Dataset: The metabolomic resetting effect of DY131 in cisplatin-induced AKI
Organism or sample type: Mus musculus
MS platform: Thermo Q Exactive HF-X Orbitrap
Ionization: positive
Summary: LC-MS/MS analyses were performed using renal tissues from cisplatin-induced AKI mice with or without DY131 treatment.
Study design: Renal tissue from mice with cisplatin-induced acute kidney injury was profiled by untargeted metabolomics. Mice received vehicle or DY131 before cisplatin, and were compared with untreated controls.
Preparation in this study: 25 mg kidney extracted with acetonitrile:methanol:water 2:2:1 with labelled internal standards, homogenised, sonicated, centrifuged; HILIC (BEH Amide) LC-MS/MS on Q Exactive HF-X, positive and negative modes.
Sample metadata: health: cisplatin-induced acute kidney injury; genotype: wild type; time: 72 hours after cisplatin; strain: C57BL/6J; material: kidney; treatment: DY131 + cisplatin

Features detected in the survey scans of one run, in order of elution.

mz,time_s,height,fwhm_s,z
457.2,353,2.3e4,8,-
362.1,353,1.6e4,9,-
210.1,353,1.2e4,13,-
117.1,354,2.0e5,5,-
267.1,354,1.1e5,6,-
97.1,354,1.1e5,15,-
113.1,354,8.0e4,8,-
199.2,354,3.2e4,15,-
181.2,354,1.8e4,15,-
197.1,354,1.3e4,5,-
132.9,355,8.5e4,5,-
225.2,355,2.8e4,8,-
172.1,355,2.0e4,22,-
228.2,355,1.7e4,10,-
90.1,356,2.8e5,6,-
207.1,356,1.8e5,4,-
168.1,356,6.7e4,6,-
145.1,356,5.7e4,28,-
252.1,356,5.0e4,5,-
310.1,356,3.6e4,25,-
209.2,356,3.1e4,20,-
180.1,356,1.7e4,20,-
320.2,357,3.6e4,6,-
213.1,357,3.0e4,11,-
292.0,357,2.5e4,24,-
238.2,357,1.7e4,21,-
610.2,357,1.4e4,21,-
251.1,357,1.2e4,6,-
87.1,358,1.9e5,18,-
95.1,358,5.1e4,27,-
88.1,358,5.0e4,29,-
195.1,358,1.2e4,7,-
273.1,358,9.0e3,8,-
292.2,359,2.1e5,7,1
124.1,359,8.5e4,14,-
176.1,359,8.0e4,4,-
242.1,360,5.4e4,8,-
168.1,360,5.3e4,9,-
164.1,360,4.9e4,26,-
240.0,360,2.2e4,7,-
107.1,360,1.5e4,9,-
129.1,361,3.6e5,4,-
112.1,361,2.2e5,26,-
200.1,361,1.3e5,5,-
226.2,361,7.0e4,18,-
143.1,361,6.2e4,14,-
241.2,361,5.7e4,25,-
308.2,361,1.3e4,19,-
141.1,362,2.0e5,27,-
182.0,362,1.1e5,28,-
190.1,362,6.8e4,7,-
189.1,362,5.5e4,4,-
262.1,362,5.4e4,6,-
234.0,362,2.3e4,13,-
322.2,362,1.2e4,10,-
288.3,363,4.3e4,23,-
103.1,364,3.0e5,6,-
101.1,364,1.2e5,27,-
218.1,364,9.0e4,4,-
92.0,364,8.2e4,4,-
96.0,364,6.9e4,28,-
153.1,364,5.7e4,6,-
337.1,364,4.5e4,5,-
139.1,364,4.5e4,27,-
236.1,364,4.4e4,12,-
81.0,364,3.4e4,9,-
191.2,364,1.8e4,10,-
360.2,365,2.9e5,4,-
87.1,365,2.0e5,9,-
147.0,365,1.4e5,29,-
316.2,365,1.0e5,4,-
226.2,365,7.6e4,4,-
203.1,365,7.0e4,5,-
223.0,365,6.9e4,6,-
300.1,365,4.9e4,4,-
194.2,365,4.7e4,20,-
259.1,365,2.8e4,5,-
128.1,366,2.4e5,28,-
215.1,366,1.6e5,5,-
163.1,366,1.0e5,3,-
213.1,366,8.4e4,7,-
125.1,366,8.1e4,27,-
243.1,366,6.3e4,5,-
224.1,366,3.5e4,5,-
281.1,366,3.4e4,13,-
225.2,366,3.0e4,5,-
205.1,366,2.5e4,4,-
178.1,366,2.2e4,23,-
304.1,366,2.1e4,20,-
99.1,367,3.8e5,4,-
469.1,367,2.8e5,4,-
257.1,367,2.1e5,4,-
208.2,367,2.1e5,13,-
161.1,367,1.7e5,3,-
237.2,367,5.0e4,15,-
359.1,367,4.8e4,4,-
192.1,368,2.5e5,5,-
173.0,368,1.5e5,4,-
431.1,368,8.4e4,4,-
175.0,370,3.0e5,5,-
256.0,370,2.9e5,5,-
108.0,370,1.1e5,5,-
81.2,370,9.0e4,8,-
544.0,371,3.4e5,5,-
71.9,371,1.0e5,6,-
704.0,372,2.9e5,5,-
131.0,372,2.4e5,9,-
356.9,373,3.3e5,6,-
446.9,373,2.5e5,5,-
103.0,375,3.8e5,4,-
193.1,375,1.5e5,3,-
246.0,375,1.4e5,5,-
204.1,377,3.2e5,4,-
208.2,377,2.3e5,5,-
198.1,377,1.0e5,4,-
230.1,378,1.6e5,4,1
108.1,379,1.3e5,5,-
187.1,379,3.9e4,10,-
236.1,379,3.3e4,6,-
83.1,380,1.9e5,7,-
127.1,380,1.1e5,20,-
126.1,380,8.6e4,29,-
139.1,380,6.0e4,6,-
344.0,380,4.2e4,11,-
178.1,380,3.9e4,9,-
225.2,380,3.9e4,5,-
167.1,380,3.2e4,14,-
366.0,380,2.6e4,12,-
407.2,381,3.0e5,4,-
87.1,381,2.1e5,8,-
165.0,381,2.0e5,6,-
234.1,381,1.0e5,4,-
227.1,381,8.8e4,9,-
155.1,381,5.2e4,18,-
183.1,381,2.9e4,14,-
362.2,381,3.6e5,4,-
226.2,381,7.5e4,7,-
98.1,381,5.9e4,26,-
237.2,381,5.8e4,6,-
274.2,381,5.3e4,4,-
258.1,381,3.4e4,6,-
109.1,382,3.7e4,8,-
199.1,383,2.6e5,7,1
197.1,383,2.1e5,7,-
190.1,383,1.0e5,6,-
267.1,383,5.3e4,4,-
289.1,383,2.8e4,6,-
536.2,383,2.0e4,10,-
244.1,384,3.9e5,5,-
176.1,384,2.9e5,6,1
367.1,384,1.9e5,5,-
243.1,384,1.8e5,7,-
213.1,384,9.6e4,13,-
139.0,384,7.8e4,5,-
336.0,384,7.1e4,4,-
119.1,384,6.9e4,5,-
379.1,384,3.7e4,9,-
149.1,384,3.2e4,8,-
181.2,384,2.5e4,12,-
323.0,384,2.5e4,8,-
76.0,385,3.5e5,6,-
278.1,385,3.0e5,6,-
156.1,385,1.9e5,6,-
116.1,385,1.4e5,21,-
214.1,385,9.6e4,6,-
294.1,385,6.5e4,8,-
173.1,385,4.9e4,18,-
143.1,385,4.7e4,15,-
386.1,385,4.1e4,6,-
223.0,385,3.8e4,10,-
236.1,385,3.7e4,7,-
402.1,385,2.9e4,10,-
268.1,385,2.4e4,10,-
298.1,385,1.8e4,9,-
182.1,386,1.1e5,15,-
168.1,386,1.0e5,7,-
159.0,386,6.0e4,12,-
430.2,386,5.7e4,21,-
365.1,386,4.9e4,7,-
225.2,386,4.6e4,8,-
409.1,386,4.3e4,6,-
201.0,386,2.5e4,13,-
246.1,387,2.4e5,8,-
139.1,387,4.9e4,8,-
279.1,388,2.9e5,5,-
204.0,388,1.1e5,4,-
288.1,388,7.6e4,8,-
276.1,388,5.5e4,4,-
224.1,388,4.1e4,7,-
220.1,389,1.9e5,4,-
150.0,389,5.8e4,8,-
288.2,389,5.6e4,20,-
209.2,389,3.8e4,6,-
281.0,389,3.2e4,7,-
406.1,390,3.7e5,5,1
260.1,390,2.1e5,7,-
422.1,390,1.2e5,12,-
275.1,390,6.3e4,5,-
188.0,390,6.0e4,9,-
362.2,390,5.2e4,4,-
158.1,390,3.7e4,6,-
270.1,390,2.8e4,4,-
186.1,390,2.4e4,13,-
196.0,390,1.7e4,10,-
166.1,391,2.6e5,7,-
165.1,391,1.9e5,90,-
141.1,391,1.7e5,22,-
206.1,391,1.2e5,5,-
157.1,391,9.1e4,16,-
226.2,391,8.8e4,12,-
204.1,391,4.7e4,15,-
115.1,391,3.5e4,18,-
248.1,391,1.6e4,6,-
210.1,391,1.1e4,6,-
228.1,392,2.7e5,9,-
97.1,392,1.2e5,28,-
282.1,392,4.9e4,4,-
314.2,393,2.3e5,4,-
208.2,393,2.2e5,6,-
302.2,393,1.2e5,3,-
310.1,393,5.5e4,12,-
139.1,393,5.3e4,13,-
274.1,393,4.8e4,4,-
95.1,394,3.3e5,6,-
332.1,394,5.0e4,6,-
292.1,394,4.1e4,7,-
318.2,395,3.7e5,4,-
360.2,395,2.4e5,5,-
231.2,395,2.2e5,5,-
280.1,395,1.2e5,3,-
207.0,395,1.1e5,6,-
146.6,395,1.1e5,6,-
527.1,395,8.7e4,4,-
353.1,395,6.7e4,6,-
94.1,395,5.0e4,22,-
151.0,396,2.7e5,6,-
236.1,396,2.6e5,5,-
359.1,396,2.2e5,8,-
214.1,396,1.7e5,11,-
152.0,396,1.6e5,6,-
203.1,396,1.3e5,9,-
315.1,396,1.1e5,6,-
331.1,396,1.0e5,5,-
187.1,396,9.5e4,12,-
237.2,396,7.4e4,21,-
145.1,396,6.5e4,9,-
301.1,396,5.8e4,9,-
113.1,397,7.1e4,25,-
243.0,397,1.1e5,7,-
228.1,398,3.7e5,5,-
270.1,398,8.9e4,7,-
234.1,398,8.0e4,4,-
256.3,398,6.3e4,6,-
379.1,398,5.4e4,5,-
269.1,398,3.8e4,5,-
138.1,398,3.1e4,6,-
337.1,398,2.7e4,14,-
360.2,399,3.1e5,4,1
83.1,399,2.3e5,4,-
262.1,399,1.6e5,9,-
307.0,399,1.2e5,14,-
155.1,399,1.1e5,6,-
96.0,399,8.7e4,32,-
212.0,399,8.5e4,6,-
88.1,399,8.2e4,17,-
252.2,399,3.7e4,23,-
80.0,399,3.5e4,27,-
143.1,399,3.4e4,4,-
247.1,400,2.1e5,6,-
194.1,400,5.1e4,24,-
200.1,400,4.7e4,11,-
175.1,401,2.2e5,4,-
302.2,401,1.7e5,4,-
325.1,401,9.8e4,7,-
288.3,401,6.4e4,6,-
346.2,401,5.9e4,4,-
375.1,401,5.5e4,21,-
213.1,402,1.3e5,14,-
124.1,402,1.3e5,7,-
109.1,402,5.9e4,6,-
202.1,402,3.8e4,5,-
371.1,403,3.1e5,4,-
186.1,403,3.1e5,3,-
190.1,403,2.6e5,4,-
212.1,403,1.6e5,3,-
385.1,404,3.1e5,4,-
240.1,406,1.6e5,5,-
140.0,407,3.6e5,5,-
149.1,411,3.0e5,4,-
385.1,411,2.8e5,6,-
88.0,411,2.8e5,5,-
307.0,411,2.3e5,6,-
155.0,411,1.7e5,3,-
365.1,411,1.7e5,3,-
371.1,411,1.5e5,6,-
325.1,411,1.5e5,5,-
190.1,412,1.6e5,6,-
91.1,412,1.4e5,9,-
270.1,412,1.2e5,3,-
175.1,412,1.2e5,5,-
129.1,412,1.0e5,31,-
231.1,412,6.9e4,6,-
359.1,412,4.4e4,6,-
208.2,413,2.8e5,25,1
275.1,413,2.5e5,3,-
113.1,413,1.4e5,8,-
470.1,413,1.3e5,4,-
139.1,413,7.7e4,14,-
200.1,413,6.4e4,11,-
99.0,414,3.4e5,4,-
254.0,414,2.8e5,6,-
140.0,414,2.1e5,5,-
453.1,414,1.4e5,4,-
164.1,414,1.3e5,5,-
361.2,414,1.1e5,3,-
269.0,414,8.5e4,6,-
115.1,414,5.9e4,4,-
574.1,415,2.6e5,4,-
97.1,415,1.8e5,9,-
206.1,415,5.0e4,6,-
246.1,415,4.9e4,4,-
308.1,416,1.7e5,4,-
201.0,416,9.1e4,5,-
348.1,417,3.1e5,5,-
225.2,417,1.9e5,36,-
364.1,417,1.5e5,11,-
318.2,418,3.6e4,8,-
189.1,419,2.0e5,5,-
148.6,419,2.7e5,5,-
333.1,419,2.3e5,5,-
109.1,419,1.9e5,41,-
808.1,419,1.6e5,3,1
256.1,419,1.6e5,5,-
203.1,419,1.2e5,5,-
402.2,419,6.6e4,6,-
357.2,419,6.4e4,11,-
236.1,419,5.7e4,11,-
107.1,419,5.4e4,6,-
404.1,419,5.3e4,5,-
268.1,419,5.2e4,6,-
192.0,420,2.5e5,6,-
378.2,420,2.5e5,4,-
365.1,420,1.9e5,6,-
381.1,420,1.1e5,6,-
94.1,420,6.9e4,8,-
80.0,420,4.8e4,8,-
339.1,420,4.4e4,5,-
343.2,421,8.1e4,6,-
304.2,422,3.0e5,5,-
83.1,422,2.3e5,19,-
388.2,422,1.1e5,4,-
410.1,422,5.3e4,4,-
208.2,423,2.5e5,6,-
256.3,423,6.1e4,32,-
397.1,423,4.5e4,6,-
233.1,424,2.6e5,5,1
202.1,424,1.4e5,6,-
143.1,424,8.4e4,6,-
153.1,424,8.2e4,7,-
194.1,424,7.8e4,9,-
212.1,424,2.9e4,5,-
375.1,424,2.8e4,13,-
302.2,425,1.5e5,10,-
615.3,425,9.8e4,4,-
283.1,425,4.2e4,9,-
81.0,425,2.2e4,7,-
269.1,426,1.5e5,6,-
439.1,426,1.2e5,4,-
324.1,426,3.8e4,5,-
441.2,426,3.5e4,4,-
151.1,426,2.5e4,70,-
88.0,427,1.4e5,7,-
200.1,427,3.4e4,7,-
260.2,428,1.9e5,6,-
303.1,428,1.3e5,7,-
190.1,428,5.8e4,6,-
168.1,428,3.7e4,29,-
167.1,428,3.5e4,38,-
322.1,428,2.3e4,8,-
197.1,428,2.1e4,24,-
82.1,428,1.9e4,13,-
320.1,429,1.7e5,4,-
275.1,429,1.5e5,4,-
361.2,429,1.5e5,3,-
263.1,429,1.3e5,5,-
95.1,429,8.2e4,23,-
361.1,429,5.2e4,7,-
138.1,429,5.1e4,10,-
345.1,429,3.3e4,6,-
381.2,429,2.2e4,13,-
288.2,430,1.0e5,20,-
194.1,430,7.5e4,7,-
457.1,430,6.5e4,4,-
359.1,430,3.7e4,24,-
236.1,430,3.5e4,10,-
340.1,430,2.6e4,13,-
116.1,431,3.9e5,7,1
299.1,431,3.9e5,5,1
98.1,431,3.3e5,5,-
172.1,431,1.6e5,4,-
